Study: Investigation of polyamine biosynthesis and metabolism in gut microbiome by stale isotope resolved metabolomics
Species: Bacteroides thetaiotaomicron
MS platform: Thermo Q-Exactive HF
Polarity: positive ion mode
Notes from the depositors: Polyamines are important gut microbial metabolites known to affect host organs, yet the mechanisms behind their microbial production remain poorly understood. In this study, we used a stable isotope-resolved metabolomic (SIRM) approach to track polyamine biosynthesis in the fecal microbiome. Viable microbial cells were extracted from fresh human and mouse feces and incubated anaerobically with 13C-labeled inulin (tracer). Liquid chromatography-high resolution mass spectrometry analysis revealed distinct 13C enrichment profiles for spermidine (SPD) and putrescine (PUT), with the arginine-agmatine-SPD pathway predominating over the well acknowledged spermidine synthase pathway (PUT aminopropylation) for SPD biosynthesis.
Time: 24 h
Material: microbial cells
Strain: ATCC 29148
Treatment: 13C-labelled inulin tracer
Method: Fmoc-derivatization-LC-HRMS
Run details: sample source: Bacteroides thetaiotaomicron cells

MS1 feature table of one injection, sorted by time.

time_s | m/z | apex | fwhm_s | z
68 | 285.121 | 3.1e6 | 9 | -
68 | 292.443 | 2.9e6 | 10 | -
68 | 116.071 | 2.8e6 | 17 | -
68 | 231.113 | 2.6e6 | 11 | -
68 | 217.105 | 2.4e6 | 9 | -
68 | 313.598 | 2.3e6 | 14 | -
68 | 197.090 | 2.3e6 | 10 | -
68 | 342.239 | 2.1e6 | 11 | -
68 | 356.962 | 1.7e6 | 5 | -
68 | 290.991 | 1.5e6 | 10 | -
68 | 427.599 | 1.5e6 | 6 | -
68 | 280.186 | 1.5e6 | 9 | 3
68 | 146.980 | 1.5e6 | 12 | -
68 | 213.123 | 1.4e6 | 10 | -
68 | 388.254 | 1.4e6 | 18 | -
68 | 179.154 | 1.3e6 | 9 | -
68 | 132.081 | 1.2e6 | 14 | -
68 | 426.202 | 1.2e6 | 8 | -
68 | 427.999 | 1.1e6 | 12 | -
68 | 139.123 | 1.0e6 | 8 | -
68 | 231.074 | 1.0e6 | 11 | -
68 | 281.437 | 9.5e5 | 11 | -
68 | 196.094 | 9.5e5 | 7 | -
68 | 172.116 | 9.3e5 | 16 | -
68 | 176.029 | 9.2e5 | 9 | -
68 | 347.547 | 8.8e5 | 6 | -
68 | 133.032 | 8.5e5 | 11 | -
68 | 288.134 | 8.3e5 | 6 | -
68 | 202.144 | 7.6e5 | 10 | -
68 | 436.109 | 7.5e5 | 7 | -
68 | 179.086 | 3.9e6 | 11 | -
68 | 195.113 | 3.3e6 | 14 | -
68 | 212.103 | 3.2e6 | 12 | -
68 | 379.148 | 2.7e6 | 12 | -
68 | 131.049 | 2.5e6 | 12 | -
68 | 378.202 | 2.4e6 | 12 | -
68 | 657.367 | 2.3e6 | 9 | -
68 | 144.081 | 2.3e6 | 14 | -
68 | 127.050 | 2.2e6 | 24 | -
68 | 415.254 | 2.2e6 | 16 | -
68 | 159.992 | 2.0e6 | 3 | -
68 | 299.100 | 1.9e6 | 11 | -
68 | 380.886 | 1.8e6 | 4 | -
68 | 460.016 | 1.8e6 | 34 | -
68 | 614.344 | 1.6e6 | 11 | -
68 | 389.254 | 1.4e6 | 10 | -
68 | 126.055 | 1.4e6 | 26 | -
68 | 343.210 | 1.4e6 | 8 | -
68 | 191.154 | 1.4e6 | 8 | -
68 | 476.307 | 1.3e6 | 16 | -
68 | 288.149 | 1.2e6 | 11 | -
68 | 344.228 | 1.2e6 | 13 | -
68 | 214.051 | 1.1e6 | 11 | -
68 | 503.306 | 1.1e6 | 11 | -
68 | 242.150 | 1.1e6 | 14 | -
68 | 372.220 | 1.0e6 | 12 | -
68 | 170.060 | 1.0e6 | 12 | -
68 | 410.187 | 9.7e5 | 9 | -
68 | 308.696 | 9.5e5 | 9 | -
68 | 220.146 | 9.2e5 | 12 | -
68 | 465.213 | 8.8e5 | 12 | -
68 | 280.137 | 8.0e5 | 12 | -
68 | 666.046 | 7.7e5 | 18 | -
68 | 240.084 | 7.6e5 | 10 | -
68 | 465.231 | 7.5e5 | 10 | -
68 | 219.072 | 7.4e5 | 9 | -
69 | 86.061 | 6.7e6 | 14 | -
69 | 477.271 | 5.1e6 | 11 | 1
69 | 143.082 | 4.1e6 | 16 | -
69 | 145.050 | 3.5e6 | 16 | -
69 | 295.196 | 2.9e6 | 11 | -
69 | 157.097 | 2.8e6 | 17 | -
69 | 371.228 | 2.1e6 | 16 | -
69 | 149.060 | 1.9e6 | 10 | -
69 | 292.694 | 1.7e6 | 8 | -
69 | 276.134 | 1.7e6 | 15 | -
69 | 283.175 | 1.6e6 | 16 | -
69 | 527.294 | 1.5e6 | 7 | -
69 | 531.301 | 1.1e6 | 8 | -
69 | 300.850 | 1.1e6 | 8 | -
69 | 543.053 | 1.0e6 | 6 | -
69 | 370.234 | 9.5e5 | 11 | -
69 | 701.393 | 9.2e5 | 11 | -
69 | 178.079 | 7.7e5 | 12 | -
69 | 313.397 | 3.1e6 | 10 | -
69 | 198.132 | 2.0e6 | 15 | -
69 | 217.098 | 1.2e6 | 11 | -
69 | 520.333 | 8.4e5 | 10 | -
69 | 465.267 | 7.9e5 | 8 | -
69 | 259.108 | 7.5e5 | 13 | -
70 | 211.108 | 3.6e6 | 19 | 1
70 | 262.119 | 3.2e6 | 16 | 1
70 | 99.045 | 2.5e6 | 18 | -
70 | 392.028 | 2.1e6 | 16 | -
70 | 170.101 | 1.8e6 | 18 | -
70 | 459.280 | 1.8e6 | 12 | -
70 | 187.108 | 1.1e6 | 21 | -
70 | 579.089 | 9.9e5 | 12 | -
70 | 239.149 | 8.7e5 | 14 | -
70 | 323.007 | 7.8e5 | 13 | -
